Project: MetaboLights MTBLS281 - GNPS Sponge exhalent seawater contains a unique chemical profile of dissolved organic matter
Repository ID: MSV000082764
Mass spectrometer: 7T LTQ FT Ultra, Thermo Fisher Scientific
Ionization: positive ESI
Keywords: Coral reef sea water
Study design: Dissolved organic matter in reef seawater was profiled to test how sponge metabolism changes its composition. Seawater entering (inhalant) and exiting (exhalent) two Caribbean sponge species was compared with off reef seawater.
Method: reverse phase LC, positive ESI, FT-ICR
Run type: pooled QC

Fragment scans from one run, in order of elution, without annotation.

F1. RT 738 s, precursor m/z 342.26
# >70%
324.0990
# 30-70%
325.0191
# 10-30%
122.9692	140.0629	296.2469	297.0374	306.1330	307.0491
# <10%
185.0997	202.9958	214.1098	243.0923	254.1626	256.1968	269.2156	277.9939	279.1658	280.1666	283.1617	284.0791	298.2271	298.9364	300.1666	310.2298	314.1117

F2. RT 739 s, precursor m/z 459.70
# >70%
441.2326	442.1863
# 10-30%
413.2225	414.3342	415.2698	416.1853	423.1413	424.0617
# <10%
291.1535	314.0734	362.3544	385.1547	387.3275	394.9344	396.1895	396.9549	398.2060	399.0854	421.1211	425.0830	427.0295	428.2676	429.1933	430.9460	432.2837	443.1943	450.2284	450.9321

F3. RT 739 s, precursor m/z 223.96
# >70%
205.0465	206.0477
# 10-30%
163.1257	165.0322	177.0364	178.0978	181.1614	182.1073	182.8534	195.1911	196.1092
# <10%
94.9260	120.9330	123.0313	128.0938	135.0344	149.1151	150.0283	163.9421	166.0285	167.1367	168.1382	179.1012	179.9724	187.1061	191.0621	192.2200	207.0448

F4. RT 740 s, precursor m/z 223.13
# >70%
205.0022
# 10-30%
163.0004	165.0142	177.0065	181.0671	195.0078
# <10%
108.9373	121.0589	122.9636	135.0118	137.0218	145.0589	148.0610	149.0670	153.0712	159.1456	161.0209	164.1223	167.1030	178.1060	179.1823	187.0763	191.0987	193.1934	206.1242

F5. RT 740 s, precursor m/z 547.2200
# >70%
529.0966
# 30-70%
528.3409
# 10-30%
501.0628	503.1268	510.4214	511.2445	530.0666
# <10%
390.1057	419.3590	425.1271	426.8386	431.1429	444.1676	466.0950	467.0390	471.8604	476.3568	483.1908	485.2484	487.4275	488.4545	493.2833	501.9960	512.2248	515.7134	530.7546	531.3918	537.8012

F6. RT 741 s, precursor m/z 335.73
# >70%
317.0411	318.0694
# 10-30%
271.1482	276.1131	289.1231	290.1028	291.1019	299.1567	319.1598
# <10%
237.9524	239.0309	244.9957	249.0800	255.0992	257.0773	261.0230	263.0018	273.3122	274.1682	275.0474	276.9914	279.0349	292.0793	293.1317	294.2104	300.0941	303.3032	308.1490

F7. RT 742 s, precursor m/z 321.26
# >70%
180.0638	181.1595	303.1261
# 10-30%
275.0337	277.1035	285.0805	304.1591
# <10%
112.0490	138.0508	160.8487	217.0990	233.1039	257.1172	259.1603	261.1216	267.2021	273.2198	276.1008	278.0948	279.0138	293.2415

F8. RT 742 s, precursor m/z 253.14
# >70%
235.1029
# 10-30%
207.0819	217.0007
# <10%
153.0255	161.1989	165.0123	174.9078	191.0467	193.0598	195.0834	197.1109	208.1923	208.9223	210.1798	210.8444	221.1400	225.0002	234.1217	236.0790

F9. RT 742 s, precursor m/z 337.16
# >70%
319.1143
# 10-30%
291.0531	301.1754	320.1722
# <10%
259.1276	261.0972	263.0818	265.1060	273.1365	275.1736	277.2286	283.1538	290.1506	292.2188	293.1134	301.9916	305.0862	308.9485

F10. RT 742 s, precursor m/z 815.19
# >70%
796.3356	797.1295
# 10-30%
770.3031	771.3216	778.9757
# <10%
316.1540	323.3951	358.2436	473.4093	625.2393	668.5449	669.4403	700.1896	733.1078	735.0059	741.3514	743.5253	753.2675	754.2003	755.2707	764.7501	767.1652	768.3519	774.9301	778.2111	783.2479	786.9833	789.5134

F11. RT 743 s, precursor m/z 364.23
# >70%
260.1024
# 30-70%
346.1451
# 10-30%
156.0074	218.0821	322.1432	347.1097
# <10%
318.2266	319.1408	320.1367	328.0768	329.0361	336.1927

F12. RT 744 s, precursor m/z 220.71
# >70%
203.0520
# 30-70%
202.0512
# 10-30%
175.0372	177.0984	178.9211	193.0634
# <10%
133.0852	135.8843	137.0267	139.0593	147.1019	150.9254	159.1155	160.0996	161.1214	162.0867	163.0259	164.1808	165.0556	173.9994	175.9855	178.0298	185.0715	189.1122	191.0290	192.0724	204.0001	205.9798

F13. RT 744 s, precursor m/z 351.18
# >70%
333.0804
# 10-30%
304.9776	315.1251	332.2635	334.0768
# <10%
219.0885	251.1696	262.1270	263.2494	269.0110	273.0201	277.1620	287.0935	289.1761	291.1872	293.0863	297.3307	306.1661	307.0510	314.1957	316.0360	318.9741	323.1277

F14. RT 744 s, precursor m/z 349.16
# >70%
331.0872
# 10-30%
303.1046	313.0511	330.2473
# <10%
174.1567	175.0845	200.1847	243.1196	249.1435	269.1488	271.3157	275.0256	285.1702	287.1189	288.1885	289.1429	302.1389	304.0741	305.2398	306.1435	314.1160	316.9700	321.1711	332.2231

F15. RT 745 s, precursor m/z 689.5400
# >70%
671.1308
# 30-70%
645.1998	672.0823
# 10-30%
646.3196	653.0776	654.1061
# <10%
426.4503	527.3123	562.1640	586.2434	593.1059	595.0438	601.4850	610.9554	617.2369	623.1459	627.2092	628.1836	629.3691	634.9997	636.3851	642.9865	647.4149	651.3311	656.9741	679.4962	680.3749	680.8864

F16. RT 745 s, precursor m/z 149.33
# >70%
130.9781
# 30-70%
120.8795
# 10-30%
93.0076	107.0150	108.0279
# <10%
68.9356	73.0978	80.9152	90.8631	95.8783	105.8969	116.1077	121.9251	133.0464

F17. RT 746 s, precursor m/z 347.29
# >70%
329.0938
# 30-70%
174.0848	214.0920
# 10-30%
301.0883	311.2347	330.0851
# <10%
227.1710	239.2561	243.0599	257.2435	259.0629	265.1375	269.1829	273.1753	275.0986	283.1449	284.1342	285.2324	287.1833	288.1162	289.1557	301.9980	303.1580	305.0131	315.1665	319.1142

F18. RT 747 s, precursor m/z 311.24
# >70%
293.0424
# 30-70%
134.0354	135.0497
# 10-30%
265.0314	275.1110	294.0017
# <10%
98.0206	98.9698	116.0811	189.1574	209.1565	217.1580	221.1206	229.0549	233.0659	251.1002	252.2985	255.2022	266.2681	267.0954	268.0119	281.0779	282.3124	283.1315	289.0325

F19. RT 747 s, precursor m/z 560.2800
# >70%
542.2454
# 30-70%
543.0709
# 10-30%
515.0540	516.0495	524.2499	524.9846	541.3158
# <10%
354.1140	411.2527	432.2203	433.2137	443.2063	470.1947	497.2454	498.0712	499.4036	500.1279	502.3324	506.9260	514.0417	517.1168	519.1938	523.4609	525.5177	529.1381	530.0845	532.6109	550.8680

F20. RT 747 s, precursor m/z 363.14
# >70%
345.0639
# 10-30%
317.1539	327.0591	344.2445	346.0508
# <10%
273.0927	275.2149	292.1995	299.1232	301.1849	301.9866	302.9886	309.2765	316.2220	318.1004	319.0283	321.1963	331.0662	333.2300	334.0705	335.1284

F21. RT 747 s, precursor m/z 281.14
# >70%
263.0972
# 10-30%
235.0537	245.0272
# <10%
120.9126	164.9904	167.1655	193.0896	197.2107	203.1298	207.0210	217.1815	220.9673	223.1721	225.1747	236.0079	237.0522	238.9431	249.1245	251.2214	253.1017	262.1633	264.0490

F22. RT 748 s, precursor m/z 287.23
# >70%
184.1147
# 30-70%
269.1136
# <10%
225.2399	227.0840	229.0528	231.0971	240.9940	243.0776	245.0705	251.0096	259.1613	268.2757	270.1107

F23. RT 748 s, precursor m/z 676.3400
# >70%
657.6900	658.2646
# 30-70%
640.1075	659.0399
# 10-30%
595.8328	596.8240	632.4060	639.4117	641.1138	644.2960
# <10%
375.4068	437.1047	469.3739	474.1656	541.1819	543.3800	548.1996	579.1656	593.8949	613.7391	614.2855	627.2833	635.8586	646.2882	648.4481	653.6956	659.6096	667.1600

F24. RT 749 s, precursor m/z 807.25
# >70%
789.0005	807.2449
# 30-70%
690.2255	788.2449	789.7594
# 10-30%
643.7910	693.7734	737.7066	763.4055	770.4393	771.2158
# <10%
281.0770	374.2837	466.2160	549.9962	680.0037	681.2943	691.4697	699.2303	702.3516	709.3730	718.8277	725.2297	744.4698	745.1410	762.5384	790.4733	797.7910

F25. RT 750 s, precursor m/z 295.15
# >70%
277.0228
# 10-30%
249.1230	259.1591
# <10%
167.1240	168.1722	199.1095	221.0331	231.0614	233.2775	235.2740	236.1909	237.1143	239.0969	241.1954	250.1492	251.2159	252.0797	253.1908	253.9321	263.0757	266.9590	276.1355	278.0444

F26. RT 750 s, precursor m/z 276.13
# >70%
258.0348
# 10-30%
230.0101	246.1609	248.1266
# <10%
135.0250	178.0379	185.2390	188.0119	190.1014	203.0999	204.1939	208.0705	214.1493	215.1899	216.0595	216.8940	220.1510	228.1209	232.0877	233.1098	234.0963	235.2131	240.1287	244.0103	253.2123	257.2191	259.0878	261.0990

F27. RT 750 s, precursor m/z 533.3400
# >70%
515.0956
# 30-70%
516.1108	524.7635
# 10-30%
489.1050	497.2250
# <10%
388.1070	405.1698	413.1717	432.9952	440.7542	445.0374	451.1773	453.2438	455.1692	469.2155	471.1661	472.3457	473.2643	479.1493	479.9141	485.3429	487.0963	488.0207	490.2187	498.2078	500.9442	514.2614	523.8956

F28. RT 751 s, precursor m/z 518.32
# >70%
500.1996
# 30-70%
501.1319	509.8178
# 10-30%
472.1508	482.1395	482.9605
# <10%
258.9180	344.2293	354.2133	390.3576	405.3107	413.3126	440.0430	456.2186	458.2614	459.1325	464.0873	464.9191	473.0500	474.2446	475.2086	476.3193	486.1404	487.0811	488.2079	489.3749	499.5380	508.9196

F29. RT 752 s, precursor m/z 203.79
# >70%
185.9702
# 30-70%
184.9883
# 10-30%
125.9341	157.0610	158.9299	161.0494	162.1107	167.9398	175.0279	176.1097
# <10%
106.8960	121.0832	132.9312	134.9191	142.9856	143.9390	145.0571	147.1523	148.0488	158.2022	160.1645	162.9149	171.0797	174.1243	186.9264	188.0316	188.9026	191.9963

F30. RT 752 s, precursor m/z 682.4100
# >70%
664.2148
# 30-70%
646.1557
# 10-30%
620.2342	638.2436	663.5832	665.2496
# <10%
320.3527	433.3849	503.7043	556.4060	565.1895	584.4372	590.2322	597.5744	598.3654	603.5057	610.0072	619.4464	621.4048	633.6632	636.1016	637.1317	639.0328	646.9819	654.1964	659.4881	672.9618	673.5131

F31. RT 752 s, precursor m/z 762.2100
# >70%
744.1653
# 30-70%
743.2031
# 10-30%
681.9744	700.2355	718.0824	726.2651	753.4902
# <10%
392.3395	449.2631	460.2512	573.3695	594.2411	621.1772	634.3983	664.1949	679.1328	699.3977	704.9384	708.1062	716.3250	718.6664	722.1574	725.1490	729.4429	730.3542	734.4519	735.0861	745.0972

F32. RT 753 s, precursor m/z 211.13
# >70%
193.0756
# 10-30%
151.0133	169.0097
# <10%
94.9672	108.8909	123.1584	124.9385	133.1637	137.0790	149.1405	153.0779	155.0474	165.1261	166.9805	175.0588	183.0668	194.1157

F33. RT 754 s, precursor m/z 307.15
# >70%
289.0584
# 10-30%
261.0052	271.1354
# <10%
185.0744	205.0431	215.0113	217.2543	229.1916	235.1476	243.1358	247.1624	249.1101	260.0581	262.1004	263.1370	265.1582	275.1398	279.1970	288.1747	290.0400

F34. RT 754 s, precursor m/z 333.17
# >70%
315.0344
# 10-30%
289.1735	297.1293
# <10%
245.1321	255.1074	259.0795	269.1746	271.1395	273.0724	287.0835	288.0517	290.1548	291.1025	301.1580	316.1148

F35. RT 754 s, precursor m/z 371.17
# >70%
353.1027
# 10-30%
325.1415	335.0778	352.2284	354.0863
# <10%
146.9919	203.1318	243.0362	271.1381	290.9336	293.1415	297.1234	307.1299	308.2550	309.3200	311.0421	312.1935	313.1227	326.2049	327.1124	328.2037	336.0221	338.9143	340.1390	343.1834

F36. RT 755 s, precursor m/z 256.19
# >70%
238.0608
# 30-70%
210.9671	239.0002
# 10-30%
153.0320	210.0178	228.0255
# <10%
129.9913	178.0326	180.2033	181.9431	184.9392	193.1260	194.9300	196.0276	197.1828	199.2464	199.9978	209.1279	212.0945	213.1510	214.1517	220.9875	224.1150	226.8320	229.1761	237.1079	241.1399	241.8539

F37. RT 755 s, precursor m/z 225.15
# >70%
207.0663
# 10-30%
179.0017	189.1585	197.0872
# <10%
118.9360	123.1297	149.1092	151.1076	161.1009	163.1768	165.0200	167.1271	181.1069	183.0740	183.9117	189.9111	192.9347	195.1530	206.0547	207.9548

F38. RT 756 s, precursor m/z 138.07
# >70%
95.9176
# 30-70%
110.1352	119.9393
# 10-30%
94.9636	97.0478	120.8992
# <10%
55.9849	69.0031	82.0913	91.8653	92.9238	93.9666	109.0919	121.9610	122.9996

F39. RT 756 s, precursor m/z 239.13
# >70%
221.0232
# 10-30%
193.0699
# <10%
125.0120	125.9673	133.0161	156.9963	163.0630	165.0794	175.2254	177.0267	178.9473	181.1337	195.0601	196.9496	203.0623	207.1733	211.2644	222.1193

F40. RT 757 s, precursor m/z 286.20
# >70%
241.0984	268.0795
# 30-70%
268.9954
# 10-30%
226.0043
# <10%
148.0665	163.9220	191.2277	197.1652	200.2061	202.2170	206.0154	212.0087	216.2126	223.0644	227.0812	227.8758	231.2221	240.1385	241.9854	243.1312	250.0990	251.1277	254.1222	256.2815	258.1445	259.0826	271.0959	274.0370

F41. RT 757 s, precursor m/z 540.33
# >70%
522.1328
# 30-70%
504.9879	523.1276	531.6099
# 10-30%
494.2357	496.1294	504.1650	509.8118
# <10%
286.2403	324.7747	371.1608	380.1341	393.1487	412.8792	454.1667	456.4615	477.1794	478.2769	480.2919	486.9652	493.3891	495.2659	497.1957	503.6591	509.0875	520.4340	530.6297	532.2997

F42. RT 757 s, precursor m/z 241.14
# >70%
222.9861
# 10-30%
181.0329	205.0357
# <10%
120.9816	136.9315	158.9975	163.1294	165.0601	176.9988	195.1025	197.1397	199.1138	213.0243	224.0086

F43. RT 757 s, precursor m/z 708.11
# >70%
690.0933
# 30-70%
689.2575
# 10-30%
646.0233	663.4094	664.2784	672.2150	690.9307
# <10%
408.4982	486.3372	533.0835	541.1678	590.3914	622.8718	626.2573	628.5698	632.4601	645.2885	648.8472	654.3528	655.0223	661.3641	662.2007	671.3507	673.6154	675.9796	678.0557	680.1328	692.1968

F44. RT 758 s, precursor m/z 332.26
# >70%
314.1569
# 30-70%
166.0891
# 10-30%
245.1471	286.1644	287.0309	288.1776	315.0644
# <10%
138.0936	147.0988	152.1611	161.0948	164.1529	165.1562	192.1680	204.1646	232.1009	260.0779	269.0722	270.2001	272.2219	274.1341	276.0120	288.9472	290.0910	296.1622	297.0204	300.2465	304.2497

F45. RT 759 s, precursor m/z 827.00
# >70%
808.1331	809.0610
# 10-30%
717.4682	764.1185	765.1348	782.1671	790.2745	797.3241	802.5905
# <10%
488.1425	669.5375	709.3859	721.3884	746.3038	755.0199	763.1939	765.8871	767.5914	771.9819	772.9375	780.0936	783.0709	791.0914	795.5687	796.1419	804.1007	810.0748	817.4012

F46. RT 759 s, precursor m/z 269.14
# >70%
251.0684
# 10-30%
223.0618	233.2471
# <10%
137.0586	171.1614	205.0923	207.0795	208.9478	210.9757	215.1604	224.0245	225.0823	227.0788	237.1626	241.1147	251.9614	269.1403

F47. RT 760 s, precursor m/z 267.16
# >70%
248.9915
# 10-30%
221.1584	231.0410	239.1948
# <10%
157.1011	161.2102	165.1089	179.1922	185.0031	189.2408	193.1225	195.2475	197.1471	203.2324	206.0878	207.1106	209.1784	211.1285	213.0090	217.0978	219.0977	222.1397	223.0413	225.0976	235.1937	250.0325	267.1596

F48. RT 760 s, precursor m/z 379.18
# >70%
361.0448
# 10-30%
333.1472	335.2083	343.1137	360.2292	362.0946
# <10%
265.1834	291.1704	299.2099	305.0196	315.1369	316.0276	317.2059	318.9659	325.1033	334.1737	342.3966	344.2480	347.1395	351.3187	370.7079

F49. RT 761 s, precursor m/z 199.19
# >70%
181.0799
# 10-30%
83.0222	157.1209	157.9531	171.0549	181.9349
# <10%
69.9426	93.8927	96.8965	98.0108	100.0663	107.0744	108.0969	110.8828	112.0249	114.9787	121.0783	125.0972	128.0894	129.0658	138.9400	143.1050	152.8784	154.1400	154.9694	163.1427	164.1281	167.1721

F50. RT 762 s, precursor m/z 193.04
# >70%
174.9939
# 10-30%
147.0377	149.0173	151.0376	152.0537	165.0628
# <10%
107.1421	109.0160	117.0914	119.0946	121.0037	122.8570	133.0144	135.0347	136.8934	147.9506	150.0761	164.0959	172.9787	174.2120	176.1809

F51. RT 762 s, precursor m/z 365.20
# >70%
347.0721
# 10-30%
319.0980	329.1376	346.3506
# <10%
231.1765	249.1492	259.0800	260.1339	267.1035	285.1438	291.1422	301.0753	303.0217	304.7886	305.3015	309.1339	311.3127	320.1726	321.0889	322.2692	330.1661	333.1942	337.0725	348.1117
